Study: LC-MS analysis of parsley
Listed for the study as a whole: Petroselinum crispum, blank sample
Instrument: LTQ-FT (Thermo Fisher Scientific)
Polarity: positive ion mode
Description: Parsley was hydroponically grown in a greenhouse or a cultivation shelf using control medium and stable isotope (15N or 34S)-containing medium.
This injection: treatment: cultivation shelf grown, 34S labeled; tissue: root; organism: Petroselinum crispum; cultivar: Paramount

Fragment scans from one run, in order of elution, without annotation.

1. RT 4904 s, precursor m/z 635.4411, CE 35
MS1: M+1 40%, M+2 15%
(409.3847 0.087)
(423.4459 0.039)
(585.3401 0.220)
(602.8107 0.037)
(603.6144 0.025)
(617.4177 1.000)

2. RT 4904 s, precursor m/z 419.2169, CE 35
(273.1768 1.000)
(290.1350 0.343)
(356.2709 0.164)
(373.2402 0.229)
(374.2510 0.322)
(384.2422 0.344)
(390.3172 0.143)
(391.4019 0.189)
(401.2826 0.953)
(402.3210 0.354)

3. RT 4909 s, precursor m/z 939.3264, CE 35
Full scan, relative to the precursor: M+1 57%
(630.5513 0.481)
(665.4820 0.650)
(667.5961 0.579)
(682.5602 1.000)
(756.5770 0.708)
(782.2455 0.525)
(809.5709 0.948)
(894.0670 0.616)
(894.7147 0.586)
(920.6110 0.861)

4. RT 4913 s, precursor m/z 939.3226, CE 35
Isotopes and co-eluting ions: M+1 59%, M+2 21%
(573.0736 0.564)
(750.7646 0.673)
(774.3828 0.778)
(777.3190 0.436)
(780.2390 0.477)
(783.4387 0.643)
(791.9960 0.430)
(800.2774 1.000)
(906.4151 0.837)
(921.5594 0.927)

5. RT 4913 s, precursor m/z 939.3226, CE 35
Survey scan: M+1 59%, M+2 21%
(631.5896 0.492)
(635.4920 0.378)
(681.1725 0.552)
(793.6326 0.356)
(801.3321 0.543)
(810.8560 0.373)
(811.7647 0.775)
(903.3119 0.494)
(921.6356 0.763)
(922.5323 1.000)

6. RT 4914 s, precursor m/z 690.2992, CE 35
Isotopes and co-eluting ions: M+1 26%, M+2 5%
(227.1262 0.065)
(263.1920 0.022)
(412.2656 0.027)
(505.3348 1.000)
(603.3086 0.079)
(671.7734 0.020)
(672.4111 0.045)

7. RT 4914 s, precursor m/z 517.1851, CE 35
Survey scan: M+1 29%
(161.1223 0.059)
(263.2600 0.038)
(291.2010 0.548)
(295.2611 0.040)
(323.2119 1.000)
(382.4371 0.033)
(393.3069 0.034)
(485.4272 0.037)
(498.4718 0.196)
(499.3733 0.206)

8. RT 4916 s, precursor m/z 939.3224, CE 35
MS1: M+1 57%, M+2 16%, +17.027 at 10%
(524.2100 0.626)
(575.4382 0.483)
(631.6236 0.865)
(662.2188 0.801)
(665.4686 0.421)
(696.2803 0.447)
(772.4455 0.500)
(809.6275 1.000)
(920.4573 0.988)
(921.6050 0.641)

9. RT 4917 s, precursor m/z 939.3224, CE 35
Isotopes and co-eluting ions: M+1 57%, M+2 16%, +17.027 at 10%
(489.1368 0.171)
(631.6058 0.792)
(649.5250 0.273)
(660.2563 0.210)
(663.1739 0.372)
(793.3961 1.000)
(801.6857 0.296)
(895.4428 0.266)
(921.5843 0.276)
(922.5745 0.479)

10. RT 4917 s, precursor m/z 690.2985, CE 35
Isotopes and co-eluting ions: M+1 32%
(227.1599 0.065)
(263.2611 0.024)
(361.1288 0.033)
(412.3137 0.037)
(505.3651 1.000)
(603.3934 0.073)
(672.3099 0.039)

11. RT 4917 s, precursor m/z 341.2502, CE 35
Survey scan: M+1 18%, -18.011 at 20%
(109.0889 0.021)
(121.0036 0.029)
(135.0460 0.034)
(149.1748 0.027)
(161.0944 0.024)
(175.0789 0.021)
(231.1539 0.025)
(247.2638 0.057)
(305.2357 0.028)
(323.3035 1.000)

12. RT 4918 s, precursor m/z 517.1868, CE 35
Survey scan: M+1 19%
(161.0651 0.085)
(291.1534 0.361)
(295.2725 0.038)
(323.1785 1.000)
(329.1806 0.037)
(382.3290 0.046)
(457.3830 0.032)
(458.2792 0.024)
(498.4617 0.152)
(499.5823 0.106)

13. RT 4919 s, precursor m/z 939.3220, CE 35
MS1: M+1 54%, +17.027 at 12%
(612.6865 0.380)
(613.6435 0.451)
(631.4921 1.000)
(681.0396 0.307)
(786.4886 0.351)
(793.8251 0.533)
(800.6386 0.366)
(850.5462 0.303)
(921.4494 0.479)
(922.7346 0.313)

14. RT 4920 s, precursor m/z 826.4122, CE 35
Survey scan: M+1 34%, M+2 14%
(310.2197 0.230)
(498.9297 0.084)
(534.7985 0.073)
(661.6020 0.144)
(679.5806 0.084)
(697.4403 0.146)
(733.4197 0.073)
(790.4636 0.499)
(807.6278 0.325)
(808.4221 1.000)

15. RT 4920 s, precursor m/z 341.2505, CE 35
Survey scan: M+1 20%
(109.1053 0.022)
(121.0702 0.036)
(135.0810 0.047)
(149.1001 0.029)
(161.0987 0.031)
(217.1987 0.027)
(245.2769 0.020)
(247.2316 0.061)
(305.3130 0.025)
(323.2676 1.000)

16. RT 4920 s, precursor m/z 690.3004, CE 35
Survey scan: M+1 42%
(227.2316 0.082)
(361.2693 0.042)
(412.3328 0.047)
(448.2264 0.032)
(505.3597 1.000)
(603.2743 0.119)
(671.6022 0.032)
(672.4435 0.059)

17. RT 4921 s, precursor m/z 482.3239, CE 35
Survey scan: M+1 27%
(184.0913 0.322)
(463.3936 0.028)
(464.4434 1.000)

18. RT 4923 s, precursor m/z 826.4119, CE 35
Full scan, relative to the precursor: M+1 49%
(310.0807 0.442)
(388.1618 0.107)
(568.4293 0.180)
(661.1426 0.125)
(679.3909 0.107)
(715.4953 0.085)
(751.5444 0.100)
(790.3007 0.329)
(807.4709 0.281)
(808.5208 1.000)

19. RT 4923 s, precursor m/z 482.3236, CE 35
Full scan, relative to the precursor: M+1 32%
(184.0920 0.357)
(464.4300 1.000)

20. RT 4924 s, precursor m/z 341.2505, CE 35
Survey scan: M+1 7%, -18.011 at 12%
(121.0598 0.037)
(135.0611 0.038)
(149.1549 0.022)
(161.0866 0.023)
(213.2058 0.024)
(217.0736 0.020)
(305.3445 0.026)
(323.2725 1.000)

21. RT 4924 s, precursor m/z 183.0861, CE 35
(68.9162 0.043)
(99.0683 0.031)
(111.0399 0.031)
(123.0434 0.027)
(129.0535 0.114)
(141.8312 0.071)
(146.9732 0.626)
(164.9942 1.000)

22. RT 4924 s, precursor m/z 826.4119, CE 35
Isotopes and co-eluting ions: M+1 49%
(310.1478 0.561)
(499.3555 0.082)
(568.3724 0.157)
(643.5957 0.088)
(679.2481 0.118)
(790.4107 0.275)
(791.6277 0.089)
(807.9109 0.087)
(808.5341 1.000)
(809.4357 0.319)

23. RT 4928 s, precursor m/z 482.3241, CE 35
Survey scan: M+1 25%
(184.1032 0.324)
(464.4170 1.000)

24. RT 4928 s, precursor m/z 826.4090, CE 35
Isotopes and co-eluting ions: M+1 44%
(310.2208 0.294)
(453.3436 0.072)
(481.5339 0.077)
(568.4630 0.158)
(679.4715 0.119)
(697.3376 0.085)
(772.5698 0.051)
(790.4330 0.235)
(807.5773 0.275)
(808.4271 1.000)

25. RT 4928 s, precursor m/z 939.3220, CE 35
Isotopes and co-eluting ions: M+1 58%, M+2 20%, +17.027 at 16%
(613.6653 0.146)
(614.6738 0.125)
(631.5514 0.906)
(632.6035 0.288)
(793.5561 1.000)
(794.6869 0.212)
(802.4184 0.172)
(811.4898 0.122)
(922.5518 0.465)
(923.5860 0.164)

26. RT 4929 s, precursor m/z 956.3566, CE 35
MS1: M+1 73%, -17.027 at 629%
(568.1379 0.413)
(629.5931 0.458)
(646.9249 0.479)
(776.2682 0.299)
(809.5744 0.666)
(818.0605 0.338)
(881.7065 0.373)
(896.0987 0.346)
(938.1379 1.000)
(938.9429 0.818)

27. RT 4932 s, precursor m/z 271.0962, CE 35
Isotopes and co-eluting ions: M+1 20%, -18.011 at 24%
(203.0166 1.000)

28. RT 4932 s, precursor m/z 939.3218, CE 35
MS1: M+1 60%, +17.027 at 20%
(631.5449 1.000)
(632.5089 0.332)
(775.5356 0.102)
(793.5211 0.905)
(794.5977 0.202)
(801.3112 0.115)
(802.2708 0.254)
(811.4670 0.099)
(922.5607 0.539)
(923.7749 0.145)

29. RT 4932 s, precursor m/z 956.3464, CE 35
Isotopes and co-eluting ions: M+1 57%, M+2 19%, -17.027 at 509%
(629.5933 0.316)
(719.3346 0.240)
(782.6514 0.246)
(817.3152 0.286)
(826.4742 0.359)
(880.7498 0.349)
(919.3033 0.264)
(924.5161 0.377)
(937.6196 1.000)
(938.6564 0.563)

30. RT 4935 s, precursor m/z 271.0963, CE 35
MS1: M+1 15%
(203.0040 1.000)

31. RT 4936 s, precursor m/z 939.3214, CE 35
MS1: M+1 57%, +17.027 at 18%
(631.5214 1.000)
(632.6827 0.227)
(793.5646 0.883)
(794.6148 0.140)
(801.5938 0.169)
(802.2859 0.281)
(803.2745 0.106)
(865.6263 0.127)
(922.6533 0.425)
(923.7097 0.111)

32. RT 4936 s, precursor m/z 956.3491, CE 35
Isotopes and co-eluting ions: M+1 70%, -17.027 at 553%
(629.0507 0.233)
(630.2265 0.321)
(691.7141 0.227)
(705.7325 0.162)
(791.2972 0.321)
(809.1727 0.193)
(826.6229 0.394)
(834.9167 0.295)
(937.6754 1.000)
(938.6974 0.402)

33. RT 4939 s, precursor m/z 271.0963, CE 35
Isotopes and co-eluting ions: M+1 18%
(203.0312 1.000)

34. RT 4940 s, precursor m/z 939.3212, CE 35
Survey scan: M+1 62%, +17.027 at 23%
(662.3489 0.062)
(680.2269 0.213)
(681.2536 0.079)
(774.3477 0.092)
(791.6642 0.044)
(800.2462 1.000)
(801.3651 0.396)
(818.2049 0.175)
(819.1548 0.129)
(920.5191 0.060)

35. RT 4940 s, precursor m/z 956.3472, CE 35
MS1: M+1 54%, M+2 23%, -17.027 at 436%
(629.5866 0.339)
(630.6489 0.276)
(715.3886 0.265)
(740.5165 0.210)
(790.6600 0.257)
(817.2293 0.264)
(827.9472 0.280)
(919.7448 0.401)
(937.6675 1.000)
(938.6382 0.328)

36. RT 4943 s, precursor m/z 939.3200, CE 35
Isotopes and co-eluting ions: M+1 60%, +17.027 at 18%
(631.5789 0.079)
(634.1724 0.061)
(662.1518 0.054)
(680.1755 0.187)
(791.4904 0.052)
(800.2344 1.000)
(801.3134 0.293)
(818.1721 0.187)
(819.2781 0.050)
(920.5520 0.068)

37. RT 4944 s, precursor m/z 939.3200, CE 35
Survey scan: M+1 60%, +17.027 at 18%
(631.5701 0.684)
(681.2274 0.117)
(792.8144 0.167)
(793.6672 0.356)
(800.2952 0.149)
(801.2291 1.000)
(802.3825 0.228)
(819.1965 0.193)
(921.4801 0.105)
(922.6652 0.226)

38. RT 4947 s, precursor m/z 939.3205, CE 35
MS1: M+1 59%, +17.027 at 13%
(680.2547 0.180)
(772.3047 0.071)
(774.5067 0.116)
(791.5647 0.078)
(792.6934 0.066)
(800.2003 1.000)
(801.2440 0.463)
(818.4476 0.105)
(894.6183 0.077)
(921.1694 0.171)

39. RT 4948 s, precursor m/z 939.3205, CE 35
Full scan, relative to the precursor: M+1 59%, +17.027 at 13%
(631.4523 0.979)
(632.7635 0.102)
(680.5939 0.096)
(681.3433 0.127)
(792.4781 0.106)
(793.5482 0.541)
(801.2104 1.000)
(802.1719 0.159)
(819.1193 0.143)
(922.5676 0.300)

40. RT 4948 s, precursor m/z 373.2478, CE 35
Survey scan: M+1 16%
(203.0684 0.259)
(290.2234 0.104)
(313.2856 0.265)
(314.3360 0.064)
(323.3570 0.112)
(324.3762 0.224)
(330.3237 0.099)
(338.3136 0.091)
(341.3295 0.566)
(356.3086 1.000)

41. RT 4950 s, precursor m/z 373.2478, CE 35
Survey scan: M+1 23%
(203.1161 0.340)
(290.3161 0.105)
(313.2266 0.274)
(323.3401 0.086)
(324.3752 0.231)
(330.3392 0.080)
(338.3078 0.102)
(341.2797 0.623)
(345.3321 0.074)
(356.3272 1.000)

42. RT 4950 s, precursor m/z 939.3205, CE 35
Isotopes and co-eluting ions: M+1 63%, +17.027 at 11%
(631.5007 1.000)
(632.4697 0.143)
(774.4016 0.107)
(793.6133 0.713)
(801.2866 0.530)
(802.2518 0.205)
(819.2360 0.106)
(921.4797 0.162)
(922.4741 0.294)
(923.1328 0.110)

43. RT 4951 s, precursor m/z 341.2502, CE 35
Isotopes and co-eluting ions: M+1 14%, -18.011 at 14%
(109.0714 0.028)
(121.0827 0.037)
(135.1179 0.034)
(213.2177 0.028)
(247.2717 0.055)
(282.2713 0.029)
(305.2217 0.028)
(312.2539 0.039)
(323.2517 1.000)
(324.2777 0.103)

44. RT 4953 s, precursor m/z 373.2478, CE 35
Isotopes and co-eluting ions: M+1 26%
(203.0289 0.314)
(290.2434 0.098)
(313.2534 0.279)
(323.2496 0.084)
(324.2562 0.236)
(330.3375 0.067)
(338.2602 0.117)
(341.3942 0.644)
(355.4110 0.140)
(356.3548 1.000)

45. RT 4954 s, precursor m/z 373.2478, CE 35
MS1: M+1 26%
(203.0703 0.300)
(313.2834 0.257)
(314.3267 0.120)
(324.2589 0.225)
(338.3009 0.100)
(341.3031 0.604)
(342.3303 0.148)
(355.3437 0.123)
(356.3203 1.000)
(357.3059 0.257)

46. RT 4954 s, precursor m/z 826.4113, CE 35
(409.3719 0.039)
(661.5461 0.105)
(678.9449 0.059)
(679.5926 0.113)
(697.4163 0.059)
(715.7808 0.041)
(790.0331 0.161)
(790.6431 0.114)
(807.6245 0.256)
(808.4028 1.000)

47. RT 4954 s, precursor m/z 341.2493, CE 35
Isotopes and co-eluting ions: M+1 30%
(120.9939 0.034)
(135.1492 0.035)
(247.2380 0.042)
(282.2455 0.062)
(296.2562 0.052)
(305.3167 0.030)
(312.2383 0.060)
(313.3030 0.031)
(323.3078 1.000)
(324.2161 0.241)

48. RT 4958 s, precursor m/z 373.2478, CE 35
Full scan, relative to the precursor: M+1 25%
(203.0544 0.301)
(290.1706 0.095)
(313.3242 0.275)
(314.2956 0.125)
(324.2534 0.245)
(338.3526 0.101)
(341.2762 0.617)
(342.3237 0.150)
(356.3331 1.000)
(357.3092 0.267)

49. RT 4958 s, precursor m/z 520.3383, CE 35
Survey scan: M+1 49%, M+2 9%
(184.0237 1.000)
(337.3992 0.021)
(502.4283 0.945)

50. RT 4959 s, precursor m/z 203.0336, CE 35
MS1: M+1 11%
(132.0586 0.125)
(147.0573 0.076)
(147.9714 0.248)
(159.9830 0.228)
(162.0723 0.132)
(163.0804 0.082)
(174.9935 0.099)
(175.9779 1.000)
(185.9804 0.116)
(189.0221 0.097)

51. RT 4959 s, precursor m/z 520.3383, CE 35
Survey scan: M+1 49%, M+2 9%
(184.0331 1.000)
(185.0646 0.060)
(502.4609 0.868)
(503.4438 0.380)

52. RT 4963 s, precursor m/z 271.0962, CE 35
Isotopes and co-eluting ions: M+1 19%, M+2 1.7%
(203.0274 1.000)

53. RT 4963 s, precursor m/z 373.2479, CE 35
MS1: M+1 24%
(203.0560 0.334)
(313.2979 0.262)
(314.2887 0.125)
(324.2949 0.237)
(338.3541 0.091)
(341.3065 0.574)
(342.2790 0.173)
(355.3543 0.117)
(356.3210 1.000)
(357.2788 0.281)

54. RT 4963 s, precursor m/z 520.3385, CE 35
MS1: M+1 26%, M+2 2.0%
(184.0288 0.577)
(337.3347 0.046)
(502.4438 1.000)

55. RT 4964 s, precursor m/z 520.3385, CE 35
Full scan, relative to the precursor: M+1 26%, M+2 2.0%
(183.9916 0.640)
(185.0663 0.040)
(337.2084 0.021)
(502.4531 1.000)
(503.4995 0.513)

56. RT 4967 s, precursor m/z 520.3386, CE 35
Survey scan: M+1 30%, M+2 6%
(184.0454 0.461)
(337.4050 0.033)
(502.4474 1.000)

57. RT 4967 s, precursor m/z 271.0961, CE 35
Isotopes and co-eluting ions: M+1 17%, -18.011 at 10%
(203.0321 1.000)

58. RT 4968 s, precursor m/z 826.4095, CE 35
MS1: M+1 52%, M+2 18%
(274.0198 0.042)
(331.3346 0.050)
(661.4649 0.053)
(679.5266 0.047)
(715.6121 0.084)
(733.4499 0.048)
(789.6414 0.054)
(790.5261 0.262)
(807.6324 0.158)
(808.4574 1.000)

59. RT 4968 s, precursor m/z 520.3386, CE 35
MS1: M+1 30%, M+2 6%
(184.0167 0.473)
(185.1471 0.045)
(502.4321 1.000)
(503.4288 0.540)

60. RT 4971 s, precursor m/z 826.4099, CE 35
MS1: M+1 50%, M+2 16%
(274.1431 0.040)
(331.2130 0.041)
(481.3620 0.037)
(661.6192 0.048)
(715.5059 0.083)
(733.5624 0.039)
(789.9113 0.092)
(790.6487 0.216)
(807.6422 0.149)
(808.4581 1.000)

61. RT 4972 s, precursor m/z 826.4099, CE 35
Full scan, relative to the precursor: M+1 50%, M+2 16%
(274.1113 0.031)
(331.3066 0.034)
(661.4296 0.052)
(679.3360 0.035)
(715.4937 0.070)
(733.4791 0.036)
(751.6130 0.030)
(790.4266 0.261)
(808.4167 1.000)
(809.5664 0.064)

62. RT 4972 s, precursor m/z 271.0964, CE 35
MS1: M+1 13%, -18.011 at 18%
(202.9806 1.000)

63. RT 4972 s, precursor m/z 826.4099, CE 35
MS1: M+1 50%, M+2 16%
(274.0496 0.033)
(482.4537 0.031)
(662.4339 0.046)
(680.3578 0.035)
(716.4734 0.056)
(734.5312 0.028)
(752.4613 0.032)
(791.4095 0.258)
(809.4278 1.000)
(810.4509 0.036)

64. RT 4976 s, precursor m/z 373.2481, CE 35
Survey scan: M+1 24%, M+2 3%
(203.0788 0.302)
(282.2635 0.066)
(290.1906 0.111)
(313.2587 0.302)
(314.2815 0.069)
(323.2487 0.085)
(324.2493 0.246)
(338.3495 0.102)
(341.3378 0.650)
(356.3224 1.000)

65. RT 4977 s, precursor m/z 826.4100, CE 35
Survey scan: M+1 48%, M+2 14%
(274.2052 0.033)
(331.2565 0.031)
(481.4808 0.034)
(661.3812 0.050)
(679.3253 0.043)
(715.4709 0.081)
(733.4553 0.036)
(790.4654 0.272)
(808.4045 1.000)
(809.5027 0.075)

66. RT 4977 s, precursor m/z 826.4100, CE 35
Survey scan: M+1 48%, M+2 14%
(274.1133 0.027)
(481.4515 0.023)
(482.5054 0.025)
(662.5003 0.036)
(680.3074 0.030)
(716.5702 0.055)
(734.5231 0.031)
(791.4138 0.269)
(809.4305 1.000)
(810.4115 0.027)

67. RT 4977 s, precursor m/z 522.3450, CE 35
(184.0069 0.313)
(185.0195 0.093)
(503.4575 1.000)
(504.4637 0.353)

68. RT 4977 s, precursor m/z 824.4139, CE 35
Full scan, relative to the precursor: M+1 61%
(274.1390 0.075)
(288.1683 0.050)
(659.3088 0.085)
(677.4727 0.109)
(694.6033 0.102)
(713.4988 0.109)
(731.6887 0.057)
(788.3223 0.322)
(805.7943 0.442)
(806.5215 1.000)

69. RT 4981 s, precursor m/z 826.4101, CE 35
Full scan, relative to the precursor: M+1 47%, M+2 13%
(274.1249 0.043)
(331.2513 0.031)
(481.4428 0.035)
(661.5166 0.048)
(679.4045 0.041)
(715.4916 0.064)
(733.4312 0.033)
(790.4178 0.269)
(808.4120 1.000)
(809.5085 0.065)

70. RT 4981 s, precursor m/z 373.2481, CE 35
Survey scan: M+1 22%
(203.0405 0.314)
(290.2678 0.096)
(295.3004 0.066)
(313.2554 0.290)
(323.3690 0.104)
(324.2929 0.230)
(330.2964 0.073)
(338.3001 0.110)
(341.2903 0.658)
(356.3073 1.000)

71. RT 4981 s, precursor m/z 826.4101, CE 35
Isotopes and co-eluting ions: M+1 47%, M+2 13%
(274.1353 0.024)
(482.5200 0.023)
(518.4302 0.023)
(662.4651 0.044)
(680.3309 0.044)
(716.7160 0.049)
(734.5040 0.038)
(791.4532 0.258)
(809.4326 1.000)
(810.6473 0.029)

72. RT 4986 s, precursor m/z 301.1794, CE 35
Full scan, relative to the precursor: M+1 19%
(188.0942 0.045)
(189.1521 0.065)
(241.1435 1.000)
(245.0793 0.191)
(259.2581 0.160)
(272.1185 0.044)
(273.2802 0.066)
(282.2207 0.047)
(283.2564 0.103)
(286.0875 0.109)

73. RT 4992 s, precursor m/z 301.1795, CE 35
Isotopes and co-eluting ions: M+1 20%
(113.0217 0.046)
(188.1273 0.052)
(241.1506 1.000)
(245.1864 0.167)
(259.2268 0.145)
(272.1714 0.055)
(273.2403 0.061)
(282.2180 0.053)
(283.2068 0.117)
(286.2131 0.083)

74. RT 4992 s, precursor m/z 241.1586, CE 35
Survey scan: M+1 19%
(90.9616 0.247)
(113.0193 0.537)
(128.0087 0.314)
(128.9961 0.848)
(130.9763 0.229)
(143.0752 0.634)
(157.0291 0.630)
(170.1863 0.201)
(171.0464 1.000)
(185.1003 0.192)

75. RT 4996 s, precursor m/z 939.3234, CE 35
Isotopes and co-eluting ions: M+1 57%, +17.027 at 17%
(631.3364 0.451)
(662.4109 0.468)
(679.8302 0.491)
(749.0410 0.515)
(792.6220 0.335)
(800.0806 0.917)
(809.7776 0.473)
(818.1840 1.000)
(920.5914 0.873)
(921.5435 0.524)

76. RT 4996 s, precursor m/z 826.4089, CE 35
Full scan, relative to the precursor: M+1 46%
(274.0823 0.053)
(515.3204 0.039)
(661.4938 0.061)
(679.3400 0.052)
(715.4128 0.067)
(751.5185 0.043)
(790.0805 0.090)
(790.7018 0.161)
(807.7576 0.194)
(808.5792 1.000)

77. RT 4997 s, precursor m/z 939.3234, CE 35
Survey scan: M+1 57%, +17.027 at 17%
(645.3298 0.464)
(663.3458 0.551)
(749.2794 0.398)
(783.5408 0.324)
(800.5837 0.356)
(801.2814 1.000)
(810.7630 0.326)
(819.2450 0.278)
(921.6382 0.842)
(922.7183 0.454)

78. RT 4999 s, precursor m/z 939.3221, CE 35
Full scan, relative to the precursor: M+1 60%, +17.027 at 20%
(514.3911 0.322)
(542.1435 0.268)
(611.6823 0.375)
(634.3901 0.262)
(800.1222 0.664)
(809.5999 0.514)
(916.4341 0.272)
(920.3340 0.640)
(921.0146 0.548)
(921.6406 1.000)

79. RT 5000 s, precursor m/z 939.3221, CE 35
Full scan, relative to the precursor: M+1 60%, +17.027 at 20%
(631.5778 0.188)
(645.5338 0.190)
(749.3807 0.916)
(783.2617 0.329)
(793.7681 0.372)
(801.1423 0.942)
(811.5629 0.258)
(904.5027 0.176)
(921.3994 1.000)
(922.4913 0.417)

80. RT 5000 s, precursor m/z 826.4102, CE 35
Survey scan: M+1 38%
(481.4954 0.052)
(515.4576 0.053)
(661.4968 0.090)
(678.9478 0.053)
(679.6766 0.062)
(715.5365 0.101)
(733.4689 0.063)
(790.5307 0.316)
(807.6279 0.261)
(808.5274 1.000)

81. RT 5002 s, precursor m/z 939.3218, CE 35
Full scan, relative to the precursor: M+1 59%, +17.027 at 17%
(496.3218 0.221)
(680.1634 0.587)
(782.3706 0.198)
(800.2502 1.000)
(809.6617 0.174)
(818.1014 0.219)
(836.0228 0.145)
(879.3704 0.196)
(920.5579 0.535)
(939.3152 0.157)

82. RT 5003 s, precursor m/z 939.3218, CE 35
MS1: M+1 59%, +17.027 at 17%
(645.4229 0.214)
(655.4252 0.190)
(663.3270 0.327)
(680.9846 0.243)
(783.2227 0.404)
(792.4711 0.251)
(801.0682 1.000)
(907.7377 0.220)
(921.4188 0.835)
(922.3404 0.327)

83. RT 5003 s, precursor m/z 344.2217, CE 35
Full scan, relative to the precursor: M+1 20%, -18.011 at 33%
(158.0473 0.077)
(172.0993 0.115)
(256.1864 0.040)
(260.1865 0.093)
(266.2299 0.077)
(284.2654 1.000)
(302.2275 0.264)
(316.2191 0.034)
(325.2999 0.085)
(326.3015 0.134)

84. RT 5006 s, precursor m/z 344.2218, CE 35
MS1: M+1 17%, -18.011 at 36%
(158.0200 0.066)
(172.1363 0.109)
(200.2059 0.057)
(256.3193 0.040)
(260.1269 0.091)
(266.2979 0.082)
(284.2487 1.000)
(302.2828 0.237)
(325.2625 0.097)
(326.3012 0.121)

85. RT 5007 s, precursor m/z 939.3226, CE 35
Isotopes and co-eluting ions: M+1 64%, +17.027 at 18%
(631.4466 0.494)
(663.5527 0.361)
(793.5629 0.286)
(802.0283 0.418)
(811.3699 0.453)
(847.1276 0.264)
(879.5452 1.000)
(897.6434 0.583)
(922.7333 0.615)
(923.4980 0.471)

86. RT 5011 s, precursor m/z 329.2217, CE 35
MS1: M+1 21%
(172.0231 0.345)
(174.0565 0.307)
(186.0263 0.390)
(191.1155 0.411)
(229.1322 1.000)
(230.1725 0.930)
(231.1275 0.510)
(270.1699 0.417)
(284.1897 0.488)
(312.2702 0.359)

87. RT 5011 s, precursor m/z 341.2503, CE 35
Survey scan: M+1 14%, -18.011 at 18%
(121.0879 0.041)
(135.1292 0.032)
(147.0376 0.020)
(149.1650 0.022)
(161.0923 0.027)
(231.1494 0.025)
(305.3277 0.026)
(323.2740 1.000)

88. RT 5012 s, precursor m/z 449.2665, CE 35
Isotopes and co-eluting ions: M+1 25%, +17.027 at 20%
(169.0272 0.043)
(263.2889 0.051)
(288.0973 0.038)
(302.3316 0.043)
(329.1862 0.064)
(337.3104 1.000)
(384.2830 0.045)
(409.2798 0.043)
(413.2209 0.040)
(431.2962 0.509)

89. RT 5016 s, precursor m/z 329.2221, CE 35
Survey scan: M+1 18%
(172.0883 0.289)
(174.1798 0.215)
(186.0780 0.368)
(191.0446 0.386)
(229.1310 0.951)
(230.1361 1.000)
(231.2008 0.478)
(270.2081 0.373)
(284.2130 0.425)
(312.2286 0.360)

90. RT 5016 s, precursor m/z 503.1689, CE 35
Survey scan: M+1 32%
(241.1604 0.067)
(335.4165 0.064)
(364.8988 0.220)
(443.2533 0.191)
(444.2991 0.232)
(451.6598 0.056)
(467.5162 0.053)
(471.3604 0.062)
(484.3614 0.166)
(485.2415 1.000)

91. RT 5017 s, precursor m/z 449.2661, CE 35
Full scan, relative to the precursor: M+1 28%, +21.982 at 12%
(169.0876 0.106)
(245.2616 0.041)
(263.2966 0.092)
(302.3412 0.064)
(337.3354 1.000)
(375.3061 0.031)
(389.2203 0.044)
(403.2409 0.035)
(431.2226 0.358)
(440.0508 0.041)

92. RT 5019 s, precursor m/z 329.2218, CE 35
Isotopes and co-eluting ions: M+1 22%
(172.0012 0.307)
(174.0177 0.325)
(186.0688 0.393)
(191.0939 0.364)
(229.1047 1.000)
(230.1469 0.948)
(231.1315 0.428)
(270.1827 0.356)
(284.1667 0.459)
(312.2707 0.325)

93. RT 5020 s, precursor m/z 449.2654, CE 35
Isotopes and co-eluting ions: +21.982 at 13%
(169.0179 0.083)
(245.2427 0.034)
(263.2021 0.043)
(337.3315 1.000)
(389.6547 0.027)
(391.0358 0.027)
(413.4686 0.035)
(416.3151 0.028)
(417.3768 0.026)
(431.2625 0.443)

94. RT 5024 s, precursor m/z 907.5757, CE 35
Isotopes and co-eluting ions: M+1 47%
(313.3347 0.173)
(436.2040 0.189)
(454.3248 1.000)
(507.6143 0.034)
(547.6299 0.029)
(638.4098 0.029)
(741.7894 0.044)
(888.3367 0.033)
(889.5605 0.060)
(891.8982 0.033)

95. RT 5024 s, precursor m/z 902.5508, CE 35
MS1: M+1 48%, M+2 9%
(613.2374 0.265)
(755.1548 0.289)
(785.4941 0.289)
(841.3146 0.761)
(841.9301 0.247)
(852.6391 0.411)
(865.7956 0.270)
(866.5040 0.269)
(870.5324 1.000)
(884.1865 0.441)

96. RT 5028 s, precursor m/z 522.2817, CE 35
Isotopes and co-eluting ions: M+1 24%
(184.0463 0.133)
(185.1481 0.032)
(337.3330 1.000)
(503.4363 0.375)
(504.4604 0.177)

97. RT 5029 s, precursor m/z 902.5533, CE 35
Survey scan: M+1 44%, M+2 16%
(429.4861 0.296)
(789.3232 0.366)
(797.7288 0.360)
(840.9085 0.358)
(841.5939 0.722)
(865.9333 0.410)
(870.8171 0.495)
(883.6666 0.441)
(884.5084 1.000)
(887.3204 0.291)

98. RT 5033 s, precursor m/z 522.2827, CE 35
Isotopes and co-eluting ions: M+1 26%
(184.1061 0.036)
(337.3085 1.000)
(503.4880 0.139)
(504.2672 0.123)

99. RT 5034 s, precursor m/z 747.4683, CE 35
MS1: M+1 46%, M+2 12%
(256.1781 0.046)
(345.3036 0.086)
(492.3228 0.024)
(535.4034 0.598)
(549.6334 0.023)
(601.5483 0.028)
(618.4398 1.000)
(664.4401 0.063)
(703.5976 0.034)
(729.6755 0.046)

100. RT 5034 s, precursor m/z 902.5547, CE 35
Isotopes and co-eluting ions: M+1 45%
(477.9359 0.274)
(664.6208 0.287)
(673.9183 0.207)
(696.3475 0.223)
(789.8330 0.204)
(815.3412 0.348)
(841.5721 0.323)
(848.6888 0.263)
(870.6744 0.178)
(884.0085 1.000)
